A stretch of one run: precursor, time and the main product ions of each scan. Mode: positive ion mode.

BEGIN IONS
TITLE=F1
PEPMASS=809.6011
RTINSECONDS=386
59.0632 3
184.0751 1
253.2546 1
413.2678 1
419.2554 1
419.3248 1
419.3826 1
452.2112 1
500.9580 1
539.2358 3
579.5349 18
600.3738 2
600.8563 2
630.8414 2
630.8583 2
643.9109 1
650.1456 3
714.3467 1
722.4814 14
724.6128 1
749.5232 2
766.4728 2
769.1948 2
774.5610 1
779.5149 7
780.0207 1
792.5743 1
809.6002 100
END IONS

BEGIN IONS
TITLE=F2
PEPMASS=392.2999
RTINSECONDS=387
149.0237 100
150.0269 51
167.0342 14
168.0379 7
280.1628 8
END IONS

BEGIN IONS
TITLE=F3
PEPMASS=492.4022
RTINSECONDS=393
102.1285 100
251.0466 7
307.1071 9
363.1721 18
419.2375 13
475.2921 25
492.4036 44
END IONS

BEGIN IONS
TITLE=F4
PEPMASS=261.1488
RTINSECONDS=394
98.9760 100
99.9803 63
140.0006 5
141.0361 40
158.9987 12
159.0332 27
176.9381 4
177.0118 12
201.0206 17
201.0643 20
244.1878 5
261.1481 25
END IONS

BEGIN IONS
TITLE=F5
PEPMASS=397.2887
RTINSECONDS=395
101.0597 3
121.0258 4
122.1596 3
149.0213 22
150.0237 17
155.0341 9
173.0415 26
216.9483 5
256.9651 7
285.1536 6
285.1662 17
303.1785 4
303.1982 4
317.0214 4
380.3297 2
397.2910 100
END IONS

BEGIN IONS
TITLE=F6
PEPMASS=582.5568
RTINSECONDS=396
59.0637 12
88.1128 8
529.4902 14
582.5553 100
END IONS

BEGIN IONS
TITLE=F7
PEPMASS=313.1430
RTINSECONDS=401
91.0557 84
121.0313 8
149.0234 100
192.9543 6
205.0874 51
235.9926 7
239.0713 4
295.1861 4
295.2263 9
313.1426 43
END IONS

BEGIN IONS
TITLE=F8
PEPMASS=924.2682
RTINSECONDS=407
223.0641 2
266.9997 2
281.0510 5
297.0836 2
299.0619 1
341.0185 8
355.0709 25
359.0285 2
371.1017 22
415.0383 1
429.0883 20
445.1205 14
503.1079 3
519.1387 2
651.1458 1
889.2306 12
924.2694 100
END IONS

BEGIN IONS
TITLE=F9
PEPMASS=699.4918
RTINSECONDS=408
579.5357 27
584.5215 1
584.5488 2
601.5150 32
699.4864 100
END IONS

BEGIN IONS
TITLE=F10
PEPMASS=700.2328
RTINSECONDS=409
147.0652 3
221.0825 5
223.0634 7
267.0018 5
281.0499 17
297.0820 7
299.0631 2
341.0158 11
355.0714 44
359.0431 2
371.1002 43
400.9752 3
400.9917 5
415.0332 7
429.0838 16
429.1343 3
445.1242 19
489.0526 3
519.1214 3
519.1566 3
577.1068 5
577.1369 4
579.5196 3
580.5425 6
593.1591 28
602.5141 3
602.5373 8
700.2319 100
END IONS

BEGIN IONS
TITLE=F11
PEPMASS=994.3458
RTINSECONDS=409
88.1134 65
874.4504 42
876.4361 34
932.4626 35
934.3741 35
934.4039 26
994.3600 100
END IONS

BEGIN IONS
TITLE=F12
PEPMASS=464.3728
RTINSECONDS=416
71.0995 15
73.0465 29
74.0980 74
149.0224 31
177.0817 24
181.0240 6
209.0291 27
255.0568 29
326.9807 25
429.0906 19
429.1035 38
429.3726 48
431.0647 19
431.0916 100
446.3969 29
447.1165 73
447.3403 39
END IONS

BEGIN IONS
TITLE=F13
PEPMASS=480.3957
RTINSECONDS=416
88.1133 77
89.1166 24
102.1281 6
149.0261 6
207.0382 4
223.0667 7
281.0533 15
297.0889 8
463.1383 7
463.3783 23
480.3942 100
END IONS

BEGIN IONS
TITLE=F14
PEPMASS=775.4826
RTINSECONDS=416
445.2035 18
463.2138 7
715.4562 100
716.4449 5
733.4847 4
775.4850 11
END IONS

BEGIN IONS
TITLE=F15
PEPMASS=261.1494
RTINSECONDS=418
54.9895 10
98.9764 100
98.9975 8
99.9771 40
99.9883 6
101.0037 6
140.0028 18
140.9910 10
141.0045 16
141.0388 7
158.9982 16
159.0131 7
159.0318 11
159.9702 18
160.0003 18
160.0350 7
160.0428 26
177.0420 7
END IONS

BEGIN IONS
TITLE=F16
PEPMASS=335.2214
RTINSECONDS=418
149.0222 14
256.9638 19
274.9301 1
274.9745 4
335.2209 100
END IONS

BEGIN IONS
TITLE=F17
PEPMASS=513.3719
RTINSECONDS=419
123.0908 4
133.0811 11
327.1977 11
328.2024 12
513.3781 100
END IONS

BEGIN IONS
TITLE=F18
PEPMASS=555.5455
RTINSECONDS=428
264.2686 12
265.2719 28
266.2745 25
267.2772 8
519.5235 9
535.5258 7
537.5329 100
555.5424 20
END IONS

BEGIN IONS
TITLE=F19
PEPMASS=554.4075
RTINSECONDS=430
264.2687 22
265.2721 35
266.2747 18
283.2837 6
518.5195 10
535.5297 5
536.5307 100
END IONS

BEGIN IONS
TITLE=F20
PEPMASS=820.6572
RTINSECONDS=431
184.0736 12
762.5980 100
820.6520 18
END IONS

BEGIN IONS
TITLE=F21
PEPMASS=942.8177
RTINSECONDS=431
264.2690 10
534.5240 100
552.5334 60
END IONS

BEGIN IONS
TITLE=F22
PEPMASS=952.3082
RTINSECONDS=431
387.2743 3
492.3450 22
493.3520 3
541.4157 3
676.5364 67
677.0468 5
784.5703 6
860.7056 9
860.7518 14
861.7278 3
952.3062 100
END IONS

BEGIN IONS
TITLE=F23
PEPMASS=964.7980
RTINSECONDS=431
413.2637 15
572.6804 4
574.5162 100
964.7941 56
END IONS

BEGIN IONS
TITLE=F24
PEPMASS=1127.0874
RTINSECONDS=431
574.5169 100
575.5207 97
END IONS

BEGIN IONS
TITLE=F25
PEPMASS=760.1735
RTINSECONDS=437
463.2050 6
492.3448 17
549.0139 6
579.5322 100
603.9024 7
628.2824 5
653.1251 8
671.3129 10
715.4593 8
739.0483 5
758.1285 10
758.4842 6
758.5077 5
END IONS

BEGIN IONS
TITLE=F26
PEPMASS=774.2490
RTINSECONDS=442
184.0747 6
223.0648 3
266.9997 4
281.0506 9
297.0820 4
299.0551 3
341.0197 11
355.0686 37
359.0355 3
371.1022 42
429.0879 19
445.1211 25
503.1058 3
519.1431 7
593.1526 2
667.2058 2
725.4903 2
762.6018 14
763.6057 13
764.5985 4
774.2518 100
END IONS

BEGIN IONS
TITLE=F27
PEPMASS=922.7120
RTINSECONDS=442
143.0171 6
329.2163 22
391.2853 10
515.4135 100
532.4390 64
758.5096 6
862.5456 4
862.5743 4
922.7103 13
END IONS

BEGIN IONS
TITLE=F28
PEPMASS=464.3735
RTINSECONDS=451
73.0472 4
74.0977 87
88.1121 20
149.0235 40
149.0426 26
171.1411 4
171.1549 7
341.0175 15
343.0125 35
391.2964 10
429.0833 39
429.0996 15
429.3771 17
447.1194 78
447.2170 18
447.3377 12
447.3530 7
464.3691 100
END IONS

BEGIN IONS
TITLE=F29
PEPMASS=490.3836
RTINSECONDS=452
83.0895 6
100.1116 69
149.0219 4
223.1290 5
256.9696 3
371.2390 30
371.2612 3
430.2650 4
455.2746 4
473.1344 6
490.3888 100
END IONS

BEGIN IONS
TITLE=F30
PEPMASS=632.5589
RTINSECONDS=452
88.1140 52
102.1276 4
583.4915 19
632.5579 100
END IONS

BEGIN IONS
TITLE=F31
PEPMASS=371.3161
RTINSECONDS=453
59.0636 64
111.0439 15
129.0550 37
164.9560 18
166.9493 36
184.9608 6
194.9536 13
268.2619 23
268.9605 23
268.9779 100
335.1907 26
354.3638 26
354.3791 9
371.3119 50
END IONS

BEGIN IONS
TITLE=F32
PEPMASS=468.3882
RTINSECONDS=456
89.0611 7
177.1135 10
239.1522 8
283.1766 59
451.3036 12
451.3621 37
451.4378 8
451.4550 8
451.4820 15
468.3925 100
END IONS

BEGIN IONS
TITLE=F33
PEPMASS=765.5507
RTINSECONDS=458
102.1282 59
103.1315 8
184.0732 5
579.5318 11
580.5375 100
END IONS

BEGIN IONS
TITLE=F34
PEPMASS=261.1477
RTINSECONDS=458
96.9546 11
98.9771 100
99.9798 27
139.9976 10
140.0053 8
141.0374 14
159.0018 22
159.0346 23
159.9968 5
160.0363 16
200.0243 12
201.0226 20
201.0558 16
201.0657 12
226.1831 17
END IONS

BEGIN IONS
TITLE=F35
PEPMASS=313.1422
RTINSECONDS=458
91.0557 90
149.0237 100
205.0858 40
295.2296 7
296.1907 17
296.2237 13
313.1413 31
END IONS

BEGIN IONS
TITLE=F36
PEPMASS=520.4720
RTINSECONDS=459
107.0514 20
149.0591 48
163.1109 10
167.0705 24
391.3202 97
447.3853 100
503.3154 12
503.4177 7
503.4456 24
520.4696 100
END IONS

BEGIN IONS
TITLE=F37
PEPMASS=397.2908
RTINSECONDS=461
57.0713 1
101.0616 1
149.0228 17
150.0275 10
155.0325 9
173.0396 16
174.9134 3
216.9435 3
216.9570 2
232.9108 3
232.9570 3
256.9635 14
274.9844 1
276.9210 3
284.9594 3
285.1707 21
285.2012 4
336.9606 3
337.2082 2
362.2727 1
379.2886 6
380.2114 3
380.2310 3
380.3063 2
397.2930 100
END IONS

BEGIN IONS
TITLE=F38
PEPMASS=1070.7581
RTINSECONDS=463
607.3893 10
663.4518 100
680.4805 23
1070.7628 12
END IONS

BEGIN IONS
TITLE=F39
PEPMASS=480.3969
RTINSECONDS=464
88.1133 92
89.1162 37
102.1276 4
177.0838 9
223.0638 7
225.0373 14
281.0481 16
341.0224 11
355.0701 16
371.0955 15
372.9727 17
390.9812 5
463.3774 10
480.3934 100
END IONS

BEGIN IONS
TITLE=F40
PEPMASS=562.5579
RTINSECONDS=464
88.1136 4
89.0645 1
252.2677 6
264.2692 29
282.2792 11
292.2965 12
298.3140 2
482.3864 2
482.4107 4
544.5394 6
544.5761 2
562.5521 100
END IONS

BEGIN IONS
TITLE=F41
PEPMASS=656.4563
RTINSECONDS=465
88.1118 4
266.1685 8
268.9754 8
281.0177 22
297.0134 7
299.0251 17
309.0463 47
325.0417 5
327.0468 9
327.0635 21
549.2941 27
561.3259 4
561.3448 5
579.3365 20
579.3725 8
591.3665 100
609.3849 9
609.4128 4
621.4108 35
621.4521 7
638.4376 7
639.4371 56
656.4648 91
END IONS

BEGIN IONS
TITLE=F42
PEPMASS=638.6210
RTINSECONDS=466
59.0628 8
88.1124 5
264.2704 1
311.3083 1
339.2732 1
341.3072 4
562.5533 5
565.5584 1
576.8840 4
603.5119 8
603.5357 17
603.6042 5
621.4947 8
638.6218 100
END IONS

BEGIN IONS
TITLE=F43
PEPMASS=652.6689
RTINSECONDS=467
88.1136 16
261.1051 1
261.1192 2
262.1194 2
282.2859 1
327.3337 1
385.1848 1
565.5628 6
565.5925 2
617.6068 1
635.4051 7
652.6719 100
END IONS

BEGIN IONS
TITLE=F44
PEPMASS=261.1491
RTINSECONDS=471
98.9752 100
99.9783 47
116.9835 20
141.0091 71
141.0390 7
152.1262 23
158.9988 24
159.0341 18
160.0000 22
160.0348 8
177.0029 17
219.0431 19
226.1774 9
244.2076 5
261.1506 5
END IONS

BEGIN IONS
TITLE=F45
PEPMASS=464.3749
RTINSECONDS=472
74.0983 66
88.1131 4
149.0263 12
181.0222 4
214.9587 5
223.0679 3
225.0516 7
257.9230 7
299.9225 6
307.1877 13
343.0078 24
429.0912 17
429.3669 9
431.0941 23
435.3257 7
446.3597 5
447.1308 27
447.3456 31
464.3728 100
END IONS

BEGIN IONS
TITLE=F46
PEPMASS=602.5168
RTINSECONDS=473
88.1137 41
212.1124 6
329.2614 2
584.5458 2
602.5188 100
END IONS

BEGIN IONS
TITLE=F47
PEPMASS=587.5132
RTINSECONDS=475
59.0647 5
313.2730 32
314.2755 49
475.3109 4
550.0741 5
550.6380 23
552.5088 100
570.5057 5
587.5082 5
END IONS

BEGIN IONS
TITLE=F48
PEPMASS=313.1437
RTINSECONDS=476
91.0557 81
91.0724 12
149.0236 100
205.0841 36
239.0685 5
257.2481 6
295.2184 20
END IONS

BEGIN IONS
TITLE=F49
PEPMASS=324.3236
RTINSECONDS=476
69.0778 1
86.1005 5
88.1171 2
98.9752 1
116.9672 4
121.0988 5
142.1248 3
145.1237 3
195.0343 11
195.0475 4
237.0798 5
263.9832 10
289.1935 6
307.2188 11
307.2479 14
324.3273 100
END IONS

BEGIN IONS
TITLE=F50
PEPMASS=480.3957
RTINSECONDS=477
88.1130 100
89.1178 36
90.0935 7
102.1288 4
207.0343 5
223.0621 8
267.0062 8
281.0557 10
297.0782 4
445.3665 15
463.1220 4
463.3813 21
480.3920 89
END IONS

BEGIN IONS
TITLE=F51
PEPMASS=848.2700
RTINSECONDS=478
223.0732 2
267.0024 4
281.0538 12
297.0782 3
341.0125 6
341.0291 7
355.0669 33
371.1000 48
415.0298 2
429.0921 25
445.1205 16
445.1457 3
503.1104 3
519.1304 12
723.3486 6
768.2233 4
830.5447 5
848.2744 100
END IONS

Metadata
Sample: material: lipid standards; method: reversed phase LC-QTOF; run type: standard
Dataset: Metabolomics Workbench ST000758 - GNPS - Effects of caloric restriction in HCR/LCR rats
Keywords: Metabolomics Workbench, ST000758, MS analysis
